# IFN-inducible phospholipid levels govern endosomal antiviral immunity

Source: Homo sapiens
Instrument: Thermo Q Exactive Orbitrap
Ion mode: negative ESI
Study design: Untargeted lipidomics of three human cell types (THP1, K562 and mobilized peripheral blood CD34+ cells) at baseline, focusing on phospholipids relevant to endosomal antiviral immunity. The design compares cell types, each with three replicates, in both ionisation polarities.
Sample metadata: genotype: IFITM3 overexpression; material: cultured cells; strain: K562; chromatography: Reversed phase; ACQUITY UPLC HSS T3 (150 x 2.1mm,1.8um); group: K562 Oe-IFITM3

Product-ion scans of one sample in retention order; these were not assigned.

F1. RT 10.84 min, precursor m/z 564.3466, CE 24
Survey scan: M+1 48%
+++ [50-100%]:
564.346
+ [0-15%]:
83.024 88.125 92.074 135.035 205.189 230.017

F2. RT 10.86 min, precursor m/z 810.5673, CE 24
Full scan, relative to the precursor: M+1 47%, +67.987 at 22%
+++ [50-100%]:
281.249
++ [15-50%]:
61.987 728.564
+ [0-15%]:
65.900 152.995 282.253 294.211 425.380 464.314 596.089

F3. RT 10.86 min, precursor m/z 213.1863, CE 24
+++ [50-100%]:
213.186
++ [15-50%]:
61.987
+ [0-15%]:
59.012 82.870 168.989 169.160 180.033 180.858 197.992 211.170

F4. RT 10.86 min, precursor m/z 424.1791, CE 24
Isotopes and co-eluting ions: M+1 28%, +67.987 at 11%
+++ [50-100%]:
61.987 92.076 339.202
++ [15-50%]:
92.070 272.127 319.202 340.204
+ [0-15%]:
52.969 60.972 64.886 65.010 66.055

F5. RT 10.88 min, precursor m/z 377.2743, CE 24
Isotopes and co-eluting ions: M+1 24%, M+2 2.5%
+++ [50-100%]:
85.061 92.074 134.180 195.818 247.822

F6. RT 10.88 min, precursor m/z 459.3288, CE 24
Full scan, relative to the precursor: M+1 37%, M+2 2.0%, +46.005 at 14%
+++ [50-100%]:
459.328
+ [0-15%]:
51.035 51.038 121.075 131.106 306.835

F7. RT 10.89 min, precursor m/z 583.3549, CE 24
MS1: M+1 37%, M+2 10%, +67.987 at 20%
+++ [50-100%]:
391.237
++ [15-50%]:
79.077 83.049 207.198 422.156 453.985 468.779 523.334

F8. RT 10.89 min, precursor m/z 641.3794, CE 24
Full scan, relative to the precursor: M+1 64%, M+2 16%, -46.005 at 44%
+++ [50-100%]:
61.987 116.927 232.895 463.274 542.114

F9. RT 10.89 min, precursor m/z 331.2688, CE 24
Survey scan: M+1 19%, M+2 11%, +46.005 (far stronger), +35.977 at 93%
+++ [50-100%]:
331.268
++ [15-50%]:
61.987 92.858 110.114 174.196

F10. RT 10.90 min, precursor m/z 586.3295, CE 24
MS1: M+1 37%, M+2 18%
+++ [50-100%]:
61.987
+ [0-15%]:
92.074 501.105

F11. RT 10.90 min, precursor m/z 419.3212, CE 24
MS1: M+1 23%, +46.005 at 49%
+++ [50-100%]:
59.012
++ [15-50%]:
74.956 111.908 119.846 158.117 184.088 222.874 351.123 396.079

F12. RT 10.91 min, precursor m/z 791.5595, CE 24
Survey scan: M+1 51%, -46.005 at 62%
+++ [50-100%]:
281.249
++ [15-50%]:
255.232 282.252 730.573
+ [0-15%]:
61.987 253.217 281.279 283.265 284.268 361.100 420.928 464.318 466.331 702.522 706.892 710.162 728.556 731.578

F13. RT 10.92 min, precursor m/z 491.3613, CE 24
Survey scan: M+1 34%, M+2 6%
+++ [50-100%]:
53.066 54.931 92.076 136.120 142.819 335.206 336.260 383.704

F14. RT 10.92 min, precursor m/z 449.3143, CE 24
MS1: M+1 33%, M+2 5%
+++ [50-100%]:
61.987 92.073 309.899
++ [15-50%]:
140.814 249.283

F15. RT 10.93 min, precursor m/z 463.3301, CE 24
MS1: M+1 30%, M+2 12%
+++ [50-100%]:
59.012
++ [15-50%]:
61.987
+ [0-15%]:
92.075 441.259 461.340

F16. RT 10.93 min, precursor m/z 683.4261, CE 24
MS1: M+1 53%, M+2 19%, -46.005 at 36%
+++ [50-100%]:
61.987 505.321
++ [15-50%]:
55.931 65.975 102.050 112.879 115.919 158.975 498.481 506.324 637.423

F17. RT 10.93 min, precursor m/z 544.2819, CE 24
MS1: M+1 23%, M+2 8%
+++ [50-100%]:
61.987
++ [15-50%]:
83.024 92.074 209.871
+ [0-15%]:
64.961 104.868 109.919 120.054 157.038 205.945

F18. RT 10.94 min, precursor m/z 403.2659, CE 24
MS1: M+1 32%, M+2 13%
+++ [50-100%]:
403.265
++ [15-50%]:
61.987 156.860 173.150 261.240 269.034 344.352
+ [0-15%]:
75.101 81.902

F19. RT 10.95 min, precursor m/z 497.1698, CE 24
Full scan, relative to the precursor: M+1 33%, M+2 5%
+++ [50-100%]:
497.168
++ [15-50%]:
61.987 146.964 157.009 171.983 193.930 317.266
+ [0-15%]:
78.040 87.019

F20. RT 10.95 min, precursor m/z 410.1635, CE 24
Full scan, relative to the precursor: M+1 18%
+++ [50-100%]:
325.185
++ [15-50%]:
61.987 92.074 326.188
+ [0-15%]:
70.965

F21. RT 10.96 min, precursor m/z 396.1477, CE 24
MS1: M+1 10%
+++ [50-100%]:
83.049 311.169
++ [15-50%]:
61.987 92.073 312.172 339.201
+ [0-15%]:
119.963 127.039 224.876 310.891 343.125 396.150

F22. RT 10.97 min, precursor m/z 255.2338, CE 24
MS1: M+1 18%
+++ [50-100%]:
255.233
+ [0-15%]:
253.218

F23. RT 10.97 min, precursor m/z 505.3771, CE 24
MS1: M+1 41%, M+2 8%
+++ [50-100%]:
59.013
++ [15-50%]:
459.330
+ [0-15%]:
445.355 460.332

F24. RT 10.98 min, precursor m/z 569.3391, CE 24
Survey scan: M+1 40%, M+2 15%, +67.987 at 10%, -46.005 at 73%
+++ [50-100%]:
391.235
++ [15-50%]:
392.236 523.329
+ [0-15%]:
59.001 61.987 442.487

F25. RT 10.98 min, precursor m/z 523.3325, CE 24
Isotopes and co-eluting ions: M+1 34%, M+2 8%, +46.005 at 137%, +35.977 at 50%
+++ [50-100%]:
61.987
++ [15-50%]:
92.077 391.235 392.237
+ [0-15%]:
82.059 266.866 337.074 432.442

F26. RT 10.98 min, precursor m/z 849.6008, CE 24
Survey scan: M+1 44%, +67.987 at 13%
+++ [50-100%]:
61.987 255.234
++ [15-50%]:
281.248 282.254 311.297
+ [0-15%]:
62.956 68.987 109.147 125.032 152.865 283.263 478.492 639.625

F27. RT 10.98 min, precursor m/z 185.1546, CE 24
+++ [50-100%]:
185.154
++ [15-50%]:
59.012 61.987 115.920 141.091
+ [0-15%]:
55.025 100.933 141.126

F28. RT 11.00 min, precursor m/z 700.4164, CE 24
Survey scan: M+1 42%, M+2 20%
+++ [50-100%]:
61.987
++ [15-50%]:
92.076 281.249
+ [0-15%]:
51.969 89.061 117.109 253.218 282.252 345.084 471.195 548.498

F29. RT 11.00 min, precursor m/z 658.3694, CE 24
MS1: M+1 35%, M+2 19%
+++ [50-100%]:
61.987
+ [0-15%]:
92.075 299.355 335.292 385.795 543.661

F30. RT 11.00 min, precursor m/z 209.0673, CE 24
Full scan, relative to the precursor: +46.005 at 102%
+++ [50-100%]:
209.066
++ [15-50%]:
59.012 61.987 76.968 119.961 162.933 191.057 207.012

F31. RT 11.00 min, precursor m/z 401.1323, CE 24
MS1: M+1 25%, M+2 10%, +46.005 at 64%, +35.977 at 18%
+++ [50-100%]:
269.034
++ [15-50%]:
54.995 92.076
+ [0-15%]:
57.079 81.965

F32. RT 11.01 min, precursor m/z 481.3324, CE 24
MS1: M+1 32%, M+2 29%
+++ [50-100%]:
61.987 92.074 142.069 146.965 217.871 263.844 391.232

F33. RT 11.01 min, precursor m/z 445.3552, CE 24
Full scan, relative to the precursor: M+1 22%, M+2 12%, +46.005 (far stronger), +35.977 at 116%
+++ [50-100%]:
445.354
++ [15-50%]:
50.520 55.685 56.438 69.577 95.356 124.413 204.364 274.735 393.099

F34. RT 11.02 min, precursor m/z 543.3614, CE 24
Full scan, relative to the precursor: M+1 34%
+++ [50-100%]:
83.024
++ [15-50%]:
61.987
+ [0-15%]:
92.076 144.906

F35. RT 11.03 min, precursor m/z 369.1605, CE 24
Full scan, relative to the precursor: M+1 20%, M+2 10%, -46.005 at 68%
+++ [50-100%]:
61.987 311.170
++ [15-50%]:
92.074 94.112 162.156 198.226 308.207 334.810

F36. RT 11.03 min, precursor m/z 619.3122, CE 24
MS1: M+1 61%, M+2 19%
+++ [50-100%]:
92.077 115.920 158.975
++ [15-50%]:
61.987 92.071 100.933 216.950

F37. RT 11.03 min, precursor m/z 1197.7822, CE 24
+++ [50-100%]:
161.044 179.055 811.658 917.978 1135.789 1136.792 1147.594
++ [15-50%]:
89.023

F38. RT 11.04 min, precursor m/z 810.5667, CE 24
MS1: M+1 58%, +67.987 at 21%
+++ [50-100%]:
281.249
++ [15-50%]:
61.987 728.565
+ [0-15%]:
159.986 282.252 283.268 609.469 729.556

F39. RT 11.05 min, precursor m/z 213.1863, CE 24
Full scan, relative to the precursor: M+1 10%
+++ [50-100%]:
213.185
++ [15-50%]:
61.987 168.989 180.033
+ [0-15%]:
59.012 92.073 92.078 128.035 167.143 167.872 180.859 197.992

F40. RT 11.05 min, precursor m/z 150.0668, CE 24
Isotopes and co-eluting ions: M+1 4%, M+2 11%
+++ [50-100%]:
61.987 65.013 65.997 83.024 92.074 118.899
++ [15-50%]:
52.897 62.984 63.991 91.930 92.024 100.022 105.045 106.920 123.044 123.053 136.016 150.066

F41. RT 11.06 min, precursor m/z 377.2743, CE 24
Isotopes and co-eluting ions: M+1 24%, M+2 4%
+++ [50-100%]:
61.987 92.074 93.953 146.864 219.879 262.810 289.846

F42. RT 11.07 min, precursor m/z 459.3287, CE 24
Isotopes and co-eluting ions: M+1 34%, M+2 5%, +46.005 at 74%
+++ [50-100%]:
459.328
+ [0-15%]:
51.035 51.038 64.054 102.905 136.987 201.054

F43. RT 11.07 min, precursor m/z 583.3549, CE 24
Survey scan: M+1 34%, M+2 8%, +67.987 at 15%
+++ [50-100%]:
391.236
++ [15-50%]:
127.036 258.314
+ [0-15%]:
95.050

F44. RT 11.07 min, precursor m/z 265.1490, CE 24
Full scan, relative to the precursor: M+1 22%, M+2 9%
+++ [50-100%]:
265.149
++ [15-50%]:
61.987 92.073 96.958
+ [0-15%]:
81.975 92.077 154.804 167.114 224.244 228.968 244.007

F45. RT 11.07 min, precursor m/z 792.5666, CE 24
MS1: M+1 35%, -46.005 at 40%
+++ [50-100%]:
281.249
++ [15-50%]:
61.987 255.233 282.253
+ [0-15%]:
92.076 109.841 158.878 159.914 161.925 253.217 281.279 283.262 347.194 464.319 603.677 659.795 728.564 729.565 730.574 731.587

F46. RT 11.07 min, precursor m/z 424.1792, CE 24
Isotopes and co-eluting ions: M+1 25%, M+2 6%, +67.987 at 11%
+++ [50-100%]:
339.200
++ [15-50%]:
61.987 81.917 227.203 340.204

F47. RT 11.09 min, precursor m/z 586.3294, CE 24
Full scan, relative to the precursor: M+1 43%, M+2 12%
+++ [50-100%]:
61.987
+ [0-15%]:
255.231

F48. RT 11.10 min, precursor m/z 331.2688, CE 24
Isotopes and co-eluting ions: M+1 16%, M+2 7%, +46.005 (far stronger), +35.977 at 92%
+++ [50-100%]:
331.268
++ [15-50%]:
58.411 118.910 197.291 309.359
+ [0-15%]:
52.214 52.667 60.585 76.608

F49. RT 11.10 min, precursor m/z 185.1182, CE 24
+++ [50-100%]:
185.118
++ [15-50%]:
59.012 61.987 115.920 116.927 124.889 126.093 141.092

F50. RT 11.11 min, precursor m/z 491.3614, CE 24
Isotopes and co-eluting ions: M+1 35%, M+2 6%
+++ [50-100%]:
61.987 92.072 183.971 199.038 202.017 276.723 311.171 339.199 488.063
++ [15-50%]:
52.934

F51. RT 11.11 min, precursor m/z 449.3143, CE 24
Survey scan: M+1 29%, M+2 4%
+++ [50-100%]:
92.074
++ [15-50%]:
61.987 84.028 85.023 124.867 276.845 334.336 393.899
